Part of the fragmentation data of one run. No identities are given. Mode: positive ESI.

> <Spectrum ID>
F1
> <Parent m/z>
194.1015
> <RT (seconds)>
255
• 79.0296 — 73
• 91.0356 — 68
• 98.0416 — 136
• 107.0305 — 430
• 112.0521 — 70
• 114.0039 — 96
• 115.0368 — 70
• 130.0451 — 73
• 134.9270 — 77
• 135.0280 — 999
• 136.0325 — 182
• 137.9466 — 66
• 148.0918 — 95
• 170.8916 — 96
• 179.1033 — 77
• 194.1030 — 173
//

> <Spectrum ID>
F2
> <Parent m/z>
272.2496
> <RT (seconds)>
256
• 84.9438 — 66
• 85.0838 — 55
• 86.0414 — 324
• 88.0566 — 192
• 91.0364 — 55
• 100.0589 — 161
• 102.0742 — 107
• 106.0731 — 132
• 123.0984 — 55
• 178.9250 — 71
• 192.8964 — 53
• 217.0757 — 63
• 229.0400 — 48
• 240.2208 — 53
• 254.2363 — 999
• 255.2453 — 70
• 256.2532 — 123
• 272.2499 — 162
//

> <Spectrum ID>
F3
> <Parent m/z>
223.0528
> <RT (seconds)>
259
• 81.0473 — 146
• 126.0443 — 284
• 147.0331 — 158
• 148.1024 — 229
• 159.9546 — 170
• 169.0246 — 201
• 177.0037 — 205
• 184.9082 — 170
• 190.9897 — 999
• 191.9897 — 182
• 196.9646 — 130
• 198.9720 — 138
• 199.9889 — 190
• 201.0573 — 174
• 207.0181 — 857
• 208.9997 — 584
• 210.0157 — 201
• 211.9080 — 138
//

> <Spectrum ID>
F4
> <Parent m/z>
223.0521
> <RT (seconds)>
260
• 96.9203 — 106
• 137.9548 — 89
• 158.9569 — 118
• 162.9615 — 99
• 169.0537 — 127
• 173.0069 — 120
• 175.8879 — 136
• 177.9992 — 96
• 190.9876 — 256
• 191.9953 — 87
• 192.9654 — 103
• 207.0218 — 999
• 208.0143 — 96
• 209.0000 — 632
• 209.9991 — 183
• 210.9916 — 134
• 214.9824 — 89
• 218.9230 — 87
//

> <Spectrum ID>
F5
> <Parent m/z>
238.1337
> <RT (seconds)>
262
• 82.0438 — 60
• 84.9388 — 86
• 108.0667 — 69
• 116.9325 — 73
• 135.8863 — 82
• 136.0940 — 110
• 137.0957 — 110
• 140.9751 — 93
• 148.0589 — 69
• 167.8434 — 58
• 172.9528 — 56
• 178.1106 — 999
• 179.1059 — 77
• 181.0993 — 90
• 212.9171 — 71
• 220.9938 — 80
• 230.9163 — 65
• 238.1337 — 75
//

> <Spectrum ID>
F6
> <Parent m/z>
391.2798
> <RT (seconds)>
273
• 80.9291 — 95
• 81.0491 — 142
• 105.0491 — 116
• 121.0828 — 134
• 133.0835 — 106
• 147.1002 — 91
• 159.1028 — 290
• 162.9143 — 114
• 173.1191 — 99
• 179.0961 — 106
• 197.1161 — 99
• 207.1265 — 183
• 213.1521 — 223
• 224.1135 — 120
• 254.1884 — 167
• 319.2364 — 99
• 355.2555 — 999
• 356.2569 — 191
//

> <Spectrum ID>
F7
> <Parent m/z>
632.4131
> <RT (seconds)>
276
• 337.2469 — 61
• 355.2569 — 999
• 356.2605 — 203
• 357.2628 — 46
• 373.2672 — 227
• 374.2682 — 71
• 401.2497 — 31
• 428.2668 — 33
• 431.2722 — 210
• 432.2775 — 63
• 447.2365 — 148
• 448.2422 — 57
• 465.2493 — 271
• 466.2521 — 60
• 483.2636 — 43
//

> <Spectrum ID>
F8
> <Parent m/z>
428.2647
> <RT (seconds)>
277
• 147.1016 — 39
• 199.1357 — 33
• 213.1513 — 43
• 245.1451 — 42
• 337.2463 — 44
• 355.2567 — 999
• 356.2625 — 276
• 357.2673 — 43
• 373.2710 — 51
• 411.2181 — 65
//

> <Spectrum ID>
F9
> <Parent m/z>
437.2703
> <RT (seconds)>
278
• 147.0982 — 147
• 193.1076 — 84
• 213.1493 — 129
• 237.1544 — 88
• 245.1409 — 84
• 355.2556 — 999
• 356.2655 — 427
• 357.2614 — 100
• 378.2657 — 98
• 393.1309 — 98
• 407.1793 — 172
• 408.1595 — 139
• 409.1811 — 617
• 411.7148 — 88
• 427.1873 — 280
• 428.1848 — 129
• 434.2784 — 480
• 435.2892 — 94
//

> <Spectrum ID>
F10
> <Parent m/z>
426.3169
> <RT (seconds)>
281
• 107.0686 — 45
• 145.0856 — 45
• 159.1033 — 58
• 185.1216 — 45
• 199.1361 — 73
• 209.1215 — 38
• 213.1532 — 78
• 215.1690 — 36
• 227.1299 — 38
• 227.1680 — 41
• 245.1438 — 105
• 337.2426 — 40
• 355.2567 — 999
• 356.2598 — 238
• 373.2687 — 38
• 393.2036 — 126
• 411.2158 — 197
• 412.2188 — 72
//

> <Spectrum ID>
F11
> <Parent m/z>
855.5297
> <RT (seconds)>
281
• 258.1552 — 66
• 390.1601 — 61
• 414.2950 — 87
• 431.2769 — 252
• 432.2844 — 142
• 433.2791 — 112
• 439.2543 — 64
• 447.2425 — 599
• 448.2625 — 79
• 449.2482 — 124
• 453.2515 — 336
• 454.2594 — 107
• 465.2517 — 549
• 466.2520 — 283
• 471.2774 — 88
• 483.2560 — 170
• 633.8864 — 74
• 855.5306 — 999
//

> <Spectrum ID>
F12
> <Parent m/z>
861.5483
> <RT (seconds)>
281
• 76.0484 — 72
• 355.2568 — 184
• 415.2977 — 77
• 417.2311 — 135
• 431.2723 — 439
• 432.2819 — 157
• 449.2473 — 106
• 453.2566 — 999
• 454.2551 — 177
• 471.2569 — 119
• 657.9133 — 73
• 658.4088 — 91
• 807.5032 — 73
• 824.5500 — 83
• 844.5276 — 80
• 857.5447 — 92
• 858.5537 — 108
• 861.5476 — 640
//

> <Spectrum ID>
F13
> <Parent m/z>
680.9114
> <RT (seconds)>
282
• 245.1500 — 97
• 355.2585 — 999
• 356.2603 — 153
• 373.2685 — 483
• 374.2754 — 209
• 392.2420 — 55
• 428.2644 — 111
• 428.7642 — 87
• 437.2660 — 71
• 438.2771 — 75
• 447.2387 — 159
• 465.2561 — 104
• 466.2523 — 66
• 483.2606 — 102
• 615.9081 — 73
• 623.4091 — 57
• 633.4176 — 147
• 651.8952 — 94
//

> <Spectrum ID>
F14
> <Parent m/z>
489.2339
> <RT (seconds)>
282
• 80.9269 — 159
• 199.1350 — 183
• 307.1283 — 122
• 411.2141 — 334
• 412.2190 — 178
• 431.2729 — 999
• 432.2751 — 141
• 433.2362 — 289
• 447.1880 — 115
• 447.2410 — 565
• 448.2413 — 329
• 453.2534 — 640
• 455.2516 — 105
• 456.7410 — 174
• 465.2467 — 695
• 466.2439 — 202
• 472.0366 — 103
• 483.2535 — 201
//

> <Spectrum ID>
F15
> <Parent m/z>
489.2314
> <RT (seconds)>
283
• 80.9280 — 398
• 85.0237 — 98
• 105.0507 — 79
• 140.0519 — 79
• 175.0601 — 97
• 179.0212 — 103
• 411.2163 — 149
• 421.3847 — 111
• 429.2305 — 151
• 431.2726 — 999
• 432.2700 — 146
• 433.2350 — 365
• 438.2385 — 110
• 447.2450 — 758
• 449.2814 — 115
• 453.2560 — 250
• 454.2500 — 80
• 465.2517 — 743
//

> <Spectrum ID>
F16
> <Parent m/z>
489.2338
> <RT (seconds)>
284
• 80.9280 — 166
• 82.9244 — 235
• 95.0440 — 148
• 125.1167 — 134
• 159.1026 — 233
• 199.1374 — 175
• 227.1352 — 203
• 227.1649 — 164
• 385.2190 — 131
• 413.2560 — 131
• 429.2272 — 210
• 431.2694 — 341
• 432.2745 — 125
• 447.2389 — 348
• 448.2356 — 122
• 453.2474 — 238
• 465.2484 — 999
• 483.2521 — 270
//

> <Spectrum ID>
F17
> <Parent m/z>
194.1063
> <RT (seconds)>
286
• 80.0382 — 68
• 107.0315 — 743
• 108.0359 — 81
• 108.9544 — 41
• 109.0327 — 61
• 118.9035 — 34
• 122.0657 — 50
• 129.0478 — 48
• 135.0277 — 999
• 136.0313 — 117
• 136.9034 — 57
• 137.9577 — 64
• 150.0916 — 55
• 154.9556 — 74
• 178.9924 — 37
• 194.1039 — 152
//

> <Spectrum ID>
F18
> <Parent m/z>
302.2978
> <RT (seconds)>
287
• 75.0039 — 65
• 84.0626 — 69
• 88.0579 — 130
• 100.0026 — 49
• 102.0747 — 84
• 124.9326 — 93
• 133.0433 — 63
• 135.0650 — 74
• 152.9376 — 79
• 164.0262 — 69
• 181.1639 — 95
• 201.0326 — 63
• 207.1124 — 91
• 218.8548 — 63
• 225.9560 — 65
• 236.0804 — 88
• 285.2856 — 69
• 302.2984 — 999
//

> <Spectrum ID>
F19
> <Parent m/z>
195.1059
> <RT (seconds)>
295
• 84.9416 — 49
• 106.9633 — 50
• 107.0295 — 159
• 108.0334 — 50
• 114.9972 — 66
• 135.0269 — 999
• 135.0646 — 42
• 136.0281 — 48
• 136.0811 — 69
• 151.0479 — 61
• 165.1120 — 46
• 186.8544 — 57
• 195.1062 — 105
//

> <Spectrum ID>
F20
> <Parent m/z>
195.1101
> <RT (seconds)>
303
• 77.0168 — 170
• 84.9430 — 95
• 85.9254 — 88
• 106.9600 — 84
• 107.0303 — 556
• 110.8930 — 79
• 135.0286 — 999
• 136.0318 — 77
• 144.0683 — 84
• 147.0154 — 138
• 149.0872 — 59
• 153.0509 — 84
• 160.0979 — 97
• 170.9468 — 120
• 178.0767 — 75
//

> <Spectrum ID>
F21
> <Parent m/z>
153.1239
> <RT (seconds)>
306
• 84.9384 — 113
• 94.0475 — 113
• 110.0418 — 116
• 111.0386 — 136
• 111.0696 — 134
• 125.0421 — 90
• 127.0706 — 90
• 133.9383 — 88
• 133.9992 — 126
• 138.0379 — 90
• 151.0762 — 90
• 153.1239 — 999
//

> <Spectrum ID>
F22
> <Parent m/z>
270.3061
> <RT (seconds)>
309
• 85.0797 — 22
• 100.0953 — 21
• 102.1084 — 65
• 158.9801 — 12
• 184.1917 — 28
• 186.2094 — 374
• 187.2122 — 49
• 195.0958 — 15
• 270.3063 — 999
//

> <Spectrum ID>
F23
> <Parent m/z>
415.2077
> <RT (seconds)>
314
• 117.0529 — 80
• 119.0686 — 999
• 120.0721 — 68
• 128.9363 — 68
• 133.0474 — 80
• 135.0646 — 66
• 191.0154 — 66
• 194.9909 — 80
• 197.0099 — 121
• 199.0809 — 66
• 234.9746 — 80
• 236.1968 — 96
• 258.8813 — 84
• 266.8111 — 78
• 315.1313 — 131
• 331.0011 — 65
• 379.2301 — 84
• 412.1857 — 66
//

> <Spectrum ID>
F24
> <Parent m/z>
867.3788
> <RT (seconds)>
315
• 203.1002 — 34
• 223.0973 — 32
• 226.9416 — 77
• 270.0385 — 32
• 453.1638 — 999
• 454.1653 — 156
• 455.1663 — 174
• 570.0762 — 31
• 609.4010 — 38
• 622.8307 — 35
• 640.8062 — 34
• 685.3239 — 36
• 708.6534 — 34
• 778.0718 — 32
//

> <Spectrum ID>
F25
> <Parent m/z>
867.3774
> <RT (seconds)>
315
• 90.9579 — 53
• 202.8722 — 32
• 312.2347 — 37
• 356.8474 — 32
• 390.9467 — 36
• 453.1629 — 999
• 454.1699 — 350
• 455.1698 — 189
• 456.1652 — 46
• 463.1529 — 30
• 571.1027 — 32
• 686.7108 — 32
• 701.7418 — 36
//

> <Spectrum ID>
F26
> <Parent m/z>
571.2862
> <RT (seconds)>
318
• 143.0315 — 114
• 158.9509 — 89
• 190.0054 — 89
• 192.8974 — 107
• 295.0661 — 109
• 300.8952 — 109
• 302.8142 — 102
• 316.8918 — 89
• 322.8873 — 94
• 343.0321 — 86
• 362.9148 — 102
• 371.0556 — 84
• 437.1862 — 999
• 438.1933 — 366
• 442.9514 — 94
• 522.7336 — 86
• 532.0583 — 130
• 533.2352 — 97
//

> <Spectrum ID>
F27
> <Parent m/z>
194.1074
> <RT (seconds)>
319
• 77.0185 — 69
• 79.0325 — 69
• 84.9382 — 157
• 85.9209 — 52
• 86.0469 — 41
• 98.0426 — 75
• 105.0294 — 93
• 107.0313 — 902
• 135.0279 — 999
• 136.0300 — 113
• 170.8978 — 49
• 174.8881 — 54
//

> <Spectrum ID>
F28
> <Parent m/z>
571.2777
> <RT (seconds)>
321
• 101.0555 — 72
• 161.8836 — 56
• 165.0334 — 60
• 238.9415 — 78
• 250.0242 — 53
• 296.8582 — 44
• 378.1708 — 49
• 426.2079 — 58
• 434.8392 — 46
• 437.1910 — 999
• 438.1941 — 174
• 439.1972 — 117
• 441.5190 — 48
• 467.6819 — 50
• 504.1446 — 54
• 523.1453 — 46
• 524.8656 — 49
• 556.8293 — 65
//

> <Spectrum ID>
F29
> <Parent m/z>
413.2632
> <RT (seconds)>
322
• 91.0359 — 50
• 107.0669 — 88
• 117.0554 — 47
• 119.0694 — 999
• 120.0692 — 65
• 125.0538 — 38
• 129.0391 — 45
• 133.0465 — 67
• 135.0643 — 237
• 201.1134 — 55
• 204.9175 — 42
• 220.9230 — 51
• 260.9172 — 56
• 267.0871 — 46
• 274.2047 — 39
• 377.2832 — 40
• 385.9205 — 51
• 411.2075 — 39
//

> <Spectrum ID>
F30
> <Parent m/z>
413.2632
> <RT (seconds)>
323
• 82.9249 — 44
• 99.9684 — 52
• 107.0661 — 130
• 118.0536 — 44
• 119.0693 — 999
• 120.0725 — 167
• 135.0647 — 115
• 136.0665 — 59
• 155.0719 — 59
• 161.0826 — 49
• 175.0522 — 47
• 188.9113 — 55
• 194.9226 — 48
• 215.0961 — 45
• 255.0810 — 65
• 262.1405 — 44
• 379.1936 — 52
• 413.2606 — 251
//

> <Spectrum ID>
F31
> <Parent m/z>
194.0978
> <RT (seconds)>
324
• 98.0298 — 83
• 103.0346 — 83
• 107.0298 — 236
• 107.9983 — 62
• 108.0319 — 62
• 110.0541 — 72
• 111.0376 — 51
• 132.0164 — 62
• 135.0277 — 999
• 137.0337 — 38
• 137.1639 — 47
• 147.9398 — 56
• 154.0599 — 56
• 188.9059 — 72
//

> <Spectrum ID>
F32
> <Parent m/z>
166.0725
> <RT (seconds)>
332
• 84.9410 — 999
• 98.0180 — 67
• 103.0357 — 60
• 104.0369 — 69
• 120.0616 — 214
• 120.9459 — 76
• 121.0686 — 61
• 124.0712 — 199
• 124.9425 — 104
• 162.0793 — 48
//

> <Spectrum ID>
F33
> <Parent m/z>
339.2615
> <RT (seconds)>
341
• 81.0495 — 155
• 100.0574 — 125
• 121.0827 — 114
• 135.0998 — 124
• 147.1014 — 155
• 157.0884 — 111
• 159.1027 — 149
• 161.1159 — 142
• 173.1182 — 142
• 213.1558 — 139
• 215.1660 — 130
• 225.1539 — 124
• 227.1676 — 115
• 239.1689 — 108
• 241.1875 — 113
• 321.2485 — 999
• 322.2546 — 189
• 339.2616 — 569
//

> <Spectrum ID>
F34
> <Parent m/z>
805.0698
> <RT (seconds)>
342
• 357.2727 — 39
• 415.2776 — 999
• 416.2810 — 223
• 433.2884 — 170
• 434.2921 — 40
//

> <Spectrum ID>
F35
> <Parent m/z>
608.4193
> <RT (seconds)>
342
• 275.1923 — 38
• 339.2612 — 52
• 357.2726 — 999
• 358.2762 — 252
• 359.2804 — 46
• 394.7581 — 33
• 403.2613 — 36
• 412.2686 — 52
• 431.2425 — 109
• 432.2446 — 30
• 449.2537 — 214
• 450.2554 — 63
• 467.2637 — 113
• 608.4202 — 38
//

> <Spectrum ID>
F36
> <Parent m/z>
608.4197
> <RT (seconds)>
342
• 357.2724 — 999
• 358.2767 — 273
• 359.2791 — 34
• 403.2640 — 46
• 412.2653 — 38
• 431.2438 — 142
• 432.2469 — 44
• 449.2544 — 202
• 450.2586 — 99
• 467.2639 — 116
//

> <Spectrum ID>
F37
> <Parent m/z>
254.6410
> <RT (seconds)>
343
• 93.0503 — 437
• 95.0680 — 576
• 107.0682 — 416
• 109.0814 — 224
• 119.0683 — 238
• 150.0500 — 227
• 157.0551 — 384
• 170.0648 — 608
• 175.1344 — 243
• 177.0752 — 391
• 178.0819 — 208
• 184.0820 — 231
• 193.0870 — 250
• 206.0968 — 361
• 207.1097 — 574
• 216.1139 — 522
• 225.1223 — 999
• 234.1260 — 340
//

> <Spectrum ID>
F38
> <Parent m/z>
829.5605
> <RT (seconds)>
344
• 415.2775 — 141
• 437.1888 — 405
• 437.2596 — 999
• 438.1934 — 81
• 438.2640 — 295
• 439.2670 — 40
• 829.5607 — 91
//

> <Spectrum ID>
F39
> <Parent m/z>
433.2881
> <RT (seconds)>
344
• 95.0666 — 86
• 107.0679 — 71
• 109.0827 — 62
• 147.1031 — 48
• 161.1194 — 60
• 181.1104 — 48
• 195.1254 — 47
• 215.1677 — 106
• 247.1611 — 68
• 261.1728 — 56
• 275.1959 — 47
• 357.2720 — 982
• 358.2762 — 236
• 395.2196 — 169
• 396.2228 — 90
• 413.2300 — 406
• 414.2321 — 136
• 431.2426 — 999
//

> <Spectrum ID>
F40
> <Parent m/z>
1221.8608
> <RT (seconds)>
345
• 437.2601 — 593
• 438.2622 — 182
• 823.5336 — 51
• 824.5444 — 146
• 825.5465 — 165
• 826.5506 — 31
• 827.5418 — 43
• 829.5616 — 999
• 830.5621 — 509
• 831.5658 — 155
• 832.5701 — 36
//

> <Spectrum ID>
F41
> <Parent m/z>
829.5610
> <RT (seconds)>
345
• 357.2749 — 47
• 415.2781 — 115
• 416.2852 — 46
• 437.1913 — 359
• 437.2607 — 999
• 438.1902 — 47
• 438.2644 — 216
• 455.2689 — 57
• 757.5206 — 54
• 829.5519 — 75
//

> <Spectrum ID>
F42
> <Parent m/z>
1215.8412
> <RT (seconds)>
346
• 437.2597 — 181
• 823.5427 — 999
• 824.5471 — 460
• 825.5486 — 158
• 826.5546 — 38
• 829.5594 — 308
• 830.5626 — 68
//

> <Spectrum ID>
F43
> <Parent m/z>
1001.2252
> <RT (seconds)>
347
• 357.2718 — 203
• 358.2819 — 48
• 590.4222 — 36
• 599.4095 — 31
• 599.9158 — 39
• 608.4185 — 999
• 608.9218 — 707
• 609.4219 — 275
• 609.9276 — 123
• 610.4335 — 40
• 805.5129 — 38
• 823.5417 — 114
• 824.5502 — 31
//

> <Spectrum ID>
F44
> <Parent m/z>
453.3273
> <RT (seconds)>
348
• 81.0489 — 35
• 275.1913 — 37
• 340.2603 — 33
• 357.2713 — 132
• 358.2771 — 40
• 413.2349 — 36
• 415.2773 — 999
• 416.2798 — 103
• 431.2409 — 43
• 433.2879 — 118
• 434.2909 — 67
//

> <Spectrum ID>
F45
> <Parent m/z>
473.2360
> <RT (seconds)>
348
• 80.9277 — 166
• 82.9236 — 66
• 83.0420 — 82
• 112.0312 — 86
• 165.0878 — 82
• 200.9375 — 66
• 317.1455 — 71
• 358.2711 — 66
• 375.2068 — 66
• 395.2186 — 228
• 413.2310 — 321
• 415.2790 — 999
• 416.2852 — 289
• 431.2418 — 707
• 432.2420 — 77
• 433.2962 — 159
• 449.2511 — 320
• 467.2629 — 102
//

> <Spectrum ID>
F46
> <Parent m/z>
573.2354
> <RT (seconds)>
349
• 90.9584 — 64
• 184.0417 — 56
• 207.0050 — 80
• 258.1377 — 59
• 280.9018 — 63
• 304.9182 — 57
• 357.2786 — 107
• 393.4512 — 50
• 415.2758 — 221
• 433.2833 — 46
• 437.2589 — 999
• 438.2634 — 303
• 449.2597 — 49
• 455.2740 — 49
• 461.2372 — 60
• 505.2584 — 68
• 506.2529 — 47
• 525.7601 — 106
//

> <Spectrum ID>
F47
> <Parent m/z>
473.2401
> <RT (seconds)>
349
• 80.9272 — 418
• 140.0472 — 202
• 240.2265 — 113
• 381.1976 — 126
• 395.2222 — 184
• 413.2335 — 400
• 414.2284 — 171
• 415.2767 — 999
• 417.2862 — 129
• 419.2400 — 116
• 431.2384 — 644
• 433.2858 — 447
• 437.2606 — 326
• 438.2655 — 131
• 449.2535 — 213
• 450.1223 — 150
• 450.2567 — 179
• 473.2361 — 131
//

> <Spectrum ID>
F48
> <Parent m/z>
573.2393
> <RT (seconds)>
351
• 86.0744 — 101
• 181.1091 — 67
• 183.0531 — 142
• 186.8962 — 79
• 215.1733 — 69
• 232.8948 — 73
• 273.1752 — 87
• 280.6958 — 103
• 403.0454 — 85
• 437.2585 — 999
• 438.1882 — 111
• 438.2665 — 411
• 467.2610 — 67
• 468.2670 — 77
• 477.0392 — 87
• 505.2492 — 150
• 537.2259 — 81
• 549.2260 — 91
//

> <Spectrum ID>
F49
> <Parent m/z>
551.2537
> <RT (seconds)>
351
• 140.0531 — 49
• 143.0162 — 64
• 158.9497 — 71
• 184.0544 — 49
• 263.9149 — 51
• 326.2063 — 45
• 397.2811 — 52
• 437.2582 — 999
• 438.2623 — 263
• 439.2671 — 110
• 465.2117 — 48
• 473.1905 — 64
• 473.2239 — 48
• 486.3740 — 52
• 495.2171 — 46
• 502.2216 — 49
• 505.2449 — 226
• 509.3617 — 57
//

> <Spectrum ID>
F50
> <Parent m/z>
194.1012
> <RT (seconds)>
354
• 105.9460 — 37
• 107.0320 — 778
• 107.0660 — 54
• 108.9444 — 69
• 109.0223 — 48
• 118.9036 — 58
• 119.8783 — 54
• 121.9743 — 61
• 135.0281 — 999
• 135.0783 — 64
• 136.0894 — 51
• 141.0546 — 55
• 150.0522 — 107
• 152.0968 — 31
• 153.0069 — 45
//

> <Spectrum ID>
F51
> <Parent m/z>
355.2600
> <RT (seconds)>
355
• 81.0506 — 537
• 85.0452 — 433
• 93.0513 — 632
• 95.0672 — 948
• 105.0510 — 512
• 107.0688 — 999
• 109.0831 — 659
• 119.0689 — 848
• 133.0851 — 467
• 135.1004 — 880
• 147.1006 — 601
• 149.1199 — 693
• 161.1165 — 675
• 175.1339 — 403
• 201.1534 — 367
• 215.1681 — 766
• 221.1427 — 355
• 229.1833 — 350
//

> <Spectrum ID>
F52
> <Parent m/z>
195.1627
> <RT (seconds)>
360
• 107.0303 — 710
• 108.0066 — 90
• 109.0460 — 75
• 112.0114 — 130
• 123.0427 — 86
• 123.0665 — 105
• 135.0278 — 999
• 136.0283 — 47
• 139.0977 — 88
• 147.0595 — 86
• 192.9828 — 68
• 193.1193 — 51
//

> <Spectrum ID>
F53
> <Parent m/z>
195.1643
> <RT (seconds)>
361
• 98.0409 — 169
• 106.0216 — 142
• 107.0309 — 887
• 108.0330 — 215
• 124.0744 — 130
• 135.0290 — 999
• 136.0299 — 54
• 139.0949 — 171
• 146.8279 — 100
//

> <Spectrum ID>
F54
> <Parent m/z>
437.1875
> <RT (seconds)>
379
• 95.0655 — 57
• 99.0531 — 60
• 121.0853 — 68
• 124.9466 — 55
• 140.9488 — 114
• 161.1147 — 68
• 164.9057 — 75
• 177.0751 — 59
• 184.8736 — 54
• 185.0993 — 52
• 196.0136 — 54
• 303.1120 — 81
• 336.2088 — 47
• 359.0170 — 68
• 389.2776 — 68
• 435.3525 — 75
• 437.1877 — 999
//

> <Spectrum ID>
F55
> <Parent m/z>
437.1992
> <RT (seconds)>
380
• 122.0858 — 803
• 130.0111 — 704
• 142.9448 — 442
• 163.1382 — 786
• 164.9126 — 393
• 164.9990 — 459
• 184.8715 — 704
• 209.0067 — 590
• 223.0896 — 884
• 257.0612 — 999
• 304.1164 — 688
• 323.1886 — 704
• 335.1111 — 459
• 357.3081 — 557
• 358.0724 — 737
• 389.1446 — 442
• 394.2980 — 623
• 435.2303 — 573
//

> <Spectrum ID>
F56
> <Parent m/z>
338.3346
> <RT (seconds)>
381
• 81.0490 — 295
• 83.0654 — 999
• 86.0405 — 191
• 93.0502 — 135
• 95.0655 — 345
• 97.0457 — 178
• 97.0822 — 599
• 100.0588 — 209
• 107.0688 — 136
• 111.0609 — 424
• 114.0748 — 391
• 121.0845 — 208
• 128.0905 — 163
• 135.0989 — 317
• 142.1075 — 205
• 149.1180 — 211
• 321.3047 — 155
• 338.3337 — 273
//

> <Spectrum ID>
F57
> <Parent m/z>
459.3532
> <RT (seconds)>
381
• 81.0476 — 71
• 99.0281 — 88
• 122.9661 — 88
• 128.9380 — 73
• 184.8744 — 129
• 185.8843 — 84
• 235.0778 — 45
• 285.8930 — 71
• 309.2653 — 80
• 329.2276 — 90
• 330.1336 — 54
• 345.2071 — 45
• 425.2485 — 71
• 429.2720 — 73
• 457.1477 — 80
• 457.2387 — 95
• 459.3515 — 999
//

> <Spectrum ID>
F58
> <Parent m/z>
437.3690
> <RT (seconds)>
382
• 81.0494 — 456
• 90.9567 — 558
• 118.9713 — 544
• 128.9375 — 764
• 135.0644 — 470
• 135.1028 — 940
• 168.1233 — 397
• 175.0207 — 617
• 184.8701 — 999
• 248.1694 — 544
• 252.8548 — 544
• 255.2075 — 779
• 266.2061 — 617
• 346.2310 — 456
• 402.3293 — 514
• 403.3165 — 926
• 420.3351 — 411
• 422.4561 — 426
//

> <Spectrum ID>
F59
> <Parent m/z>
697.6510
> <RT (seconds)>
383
• 154.0712 — 84
• 158.9461 — 110
• 201.9413 — 83
• 216.9316 — 83
• 226.9382 — 311
• 241.1101 — 70
• 258.9520 — 72
• 262.1792 — 88
• 291.9889 — 83
• 292.8645 — 84
• 315.1937 — 72
• 360.3153 — 999
• 361.3234 — 440
• 400.8855 — 103
• 419.2339 — 79
• 438.1887 — 124
• 563.2277 — 86
• 565.1992 — 74
//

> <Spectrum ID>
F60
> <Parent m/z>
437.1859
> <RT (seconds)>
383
• 121.0796 — 55
• 122.9416 — 59
• 174.9624 — 51
• 252.1220 — 64
• 252.8634 — 71
• 294.1505 — 49
• 304.1191 — 100
• 317.2024 — 51
• 355.2540 — 69
• 367.2939 — 51
• 385.3134 — 199
• 395.1873 — 51
• 402.3331 — 139
• 403.3169 — 84
• 419.3620 — 116
• 420.3399 — 71
• 421.3530 — 71
• 437.1885 — 999
//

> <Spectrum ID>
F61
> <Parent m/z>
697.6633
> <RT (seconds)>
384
• 118.0340 — 60
• 158.9494 — 169
• 184.8750 — 52
• 201.9443 — 47
• 212.1488 — 60
• 218.9500 — 47
• 226.9406 — 151
• 246.9389 — 54
• 360.3170 — 999
• 361.3172 — 299
• 378.9032 — 52
• 428.8205 — 59
• 432.2693 — 50
• 453.2067 — 54
• 488.8871 — 50
• 556.8915 — 55
• 560.8760 — 49
• 677.3498 — 56
//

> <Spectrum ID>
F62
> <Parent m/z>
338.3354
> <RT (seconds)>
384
• 81.0499 — 626
• 83.0660 — 999
• 86.0406 — 313
• 93.0507 — 327
• 95.0665 — 540
• 97.0469 — 531
• 97.0824 — 989
• 100.0564 — 342
• 107.0667 — 521
• 109.0830 — 451
• 111.0639 — 540
• 111.0997 — 299
• 114.0740 — 374
• 135.0995 — 335
• 139.0956 — 250
• 149.1171 — 445
• 321.3063 — 350
• 338.3343 — 572
//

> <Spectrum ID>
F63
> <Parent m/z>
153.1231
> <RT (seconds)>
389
• 97.0674 — 54
• 98.0693 — 116
• 102.9309 — 52
• 110.0169 — 51
• 125.0903 — 110
• 153.1239 — 999
//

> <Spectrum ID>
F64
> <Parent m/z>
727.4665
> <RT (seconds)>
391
• 83.0406 — 72
• 90.9560 — 99
• 140.9445 — 74
• 158.9459 — 95
• 202.9376 — 78
• 252.8620 — 193
• 253.8647 — 74
• 268.9372 — 95
• 301.1623 — 78
• 320.8548 — 217
• 387.3199 — 82
• 392.9102 — 78
• 434.7987 — 99
• 456.8297 — 71
• 475.0280 — 76
• 476.1530 — 97
• 682.8372 — 72
• 727.4635 — 999
//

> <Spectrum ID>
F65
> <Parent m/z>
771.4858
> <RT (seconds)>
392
• 90.9557 — 94
• 121.0086 — 79
• 149.1205 — 85
• 158.9454 — 147
• 200.9408 — 202
• 207.1196 — 92
• 226.9398 — 646
• 227.9445 — 140
• 228.7575 — 109
• 357.2780 — 103
• 362.9195 — 134
• 364.1430 — 96
• 430.9154 — 79
• 432.2804 — 90
• 437.1894 — 999
• 437.2596 — 118
• 438.1850 — 197
• 688.1981 — 85
//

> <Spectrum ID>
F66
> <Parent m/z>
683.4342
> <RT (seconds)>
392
• 158.9499 — 121
• 221.1410 — 100
• 237.0998 — 87
• 242.9369 — 81
• 248.1635 — 102
• 285.0061 — 81
• 338.9283 — 79
• 344.2314 — 96
• 356.2553 — 94
• 365.1934 — 81
• 384.7867 — 100
• 408.9022 — 151
• 410.8231 — 98
• 432.9324 — 111
• 453.3604 — 108
• 680.4630 — 87
• 680.4910 — 106
• 683.4354 — 999
//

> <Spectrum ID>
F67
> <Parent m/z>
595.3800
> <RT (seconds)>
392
• 141.0387 — 128
• 158.9443 — 149
• 200.9409 — 144
• 213.0416 — 118
• 226.9448 — 137
• 251.2606 — 97
• 252.8646 — 99
• 253.8669 — 113
• 254.8700 — 109
• 299.0591 — 196
• 312.3277 — 113
• 320.8658 — 116
• 341.3412 — 97
• 367.0687 — 92
• 381.1119 — 97
• 437.2050 — 158
• 566.3214 — 109
• 595.3815 — 999
//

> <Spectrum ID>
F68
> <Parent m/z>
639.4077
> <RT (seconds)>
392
• 90.9577 — 232
• 158.9476 — 86
• 200.9414 — 123
• 217.0963 — 83
• 234.1190 — 73
• 235.8994 — 96
• 254.0950 — 73
• 288.1419 — 83
• 301.1312 — 207
• 304.9009 — 79
• 310.9167 — 81
• 400.8179 — 77
• 438.2679 — 85
• 522.9583 — 92
• 539.2109 — 77
• 595.3262 — 73
• 596.9645 — 73
• 639.4065 — 999
//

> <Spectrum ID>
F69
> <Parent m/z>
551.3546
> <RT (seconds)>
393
• 158.9491 — 110
• 214.1078 — 48
• 267.0363 — 41
• 269.1831 — 51
• 270.0765 — 80
• 320.8228 — 54
• 321.1546 — 47
• 345.2275 — 60
• 393.2153 — 44
• 405.1435 — 45
• 431.2722 — 59
• 437.2519 — 47
• 457.4341 — 73
• 470.1487 — 41
• 515.2918 — 48
• 548.8536 — 59
• 549.3320 — 57
• 551.3589 — 999
//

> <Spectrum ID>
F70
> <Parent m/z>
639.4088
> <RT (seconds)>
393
• 90.9604 — 106
• 128.9367 — 263
• 164.9988 — 91
• 170.0801 — 91
• 174.9384 — 148
• 200.9408 — 124
• 216.9256 — 88
• 219.1266 — 102
• 227.9341 — 91
• 267.1046 — 104
• 283.0988 — 102
• 302.7896 — 110
• 326.0417 — 144
• 350.1652 — 135
• 352.9074 — 91
• 391.2449 — 93
• 450.2770 — 104
• 639.4084 — 999
//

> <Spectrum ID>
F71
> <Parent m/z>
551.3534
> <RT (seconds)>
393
• 84.0432 — 51
• 136.0732 — 69
• 141.0971 — 65
• 158.9543 — 69
• 212.9644 — 49
• 221.9106 — 49
• 224.8585 — 55
• 237.0921 — 72
• 249.0634 — 52
• 278.9417 — 60
• 281.2889 — 52
• 291.2166 — 52
• 366.2055 — 63
• 437.2767 — 66
• 522.2585 — 68
• 548.2738 — 60
• 549.5508 — 60
• 551.3505 — 999
//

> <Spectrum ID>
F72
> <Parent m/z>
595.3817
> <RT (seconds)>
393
• 112.0258 — 87
• 128.9359 — 89
• 175.1001 — 87
• 184.8734 — 190
• 200.9403 — 199
• 208.9253 — 87
• 252.8657 — 112
• 281.1178 — 96
• 283.2533 — 208
• 287.1333 — 85
• 312.3234 — 217
• 320.8490 — 132
• 391.2335 — 89
• 400.9883 — 114
• 463.2070 — 98
• 547.0923 — 101
• 576.3840 — 98
• 595.3806 — 999
//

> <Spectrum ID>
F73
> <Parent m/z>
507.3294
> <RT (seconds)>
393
• 128.9391 — 97
• 158.9490 — 113
• 162.9271 — 72
• 174.9439 — 77
• 200.0794 — 90
• 200.9492 — 106
• 223.0065 — 72
• 254.8905 — 129
• 256.2531 — 167
• 265.1578 — 97
• 267.2605 — 88
• 343.1927 — 79
• 348.0252 — 97
• 349.2719 — 74
• 371.1425 — 90
• 446.2915 — 106
• 464.1927 — 74
• 507.3269 — 999
//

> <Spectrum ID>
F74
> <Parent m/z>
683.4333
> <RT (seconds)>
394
• 104.0891 — 96
• 119.0688 — 185
• 158.9483 — 108
• 193.0338 — 96
• 216.9323 — 89
• 218.9052 — 96
• 252.8629 — 199
• 304.0543 — 103
• 345.2408 — 177
• 355.2583 — 108
• 375.2934 — 141
• 389.2307 — 98
• 391.1618 — 105
• 427.3151 — 98
• 431.9784 — 89
• 477.2055 — 86
• 488.8166 — 108
• 683.4380 — 999
//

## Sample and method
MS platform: maXis
Study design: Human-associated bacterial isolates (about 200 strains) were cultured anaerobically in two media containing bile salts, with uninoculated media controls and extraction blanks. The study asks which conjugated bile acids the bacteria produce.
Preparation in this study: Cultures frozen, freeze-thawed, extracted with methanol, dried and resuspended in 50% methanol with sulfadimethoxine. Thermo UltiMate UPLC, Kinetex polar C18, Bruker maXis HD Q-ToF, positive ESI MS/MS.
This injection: method: polar C18 reverse phase, positive ESI, maXis Q-ToF; time: 72 h anaerobic incubation; strain: Porphyromonas sp. KLE1280; extract: methanol; medium: reinforced clostridial medium with bile salts; run type: medium control
Project: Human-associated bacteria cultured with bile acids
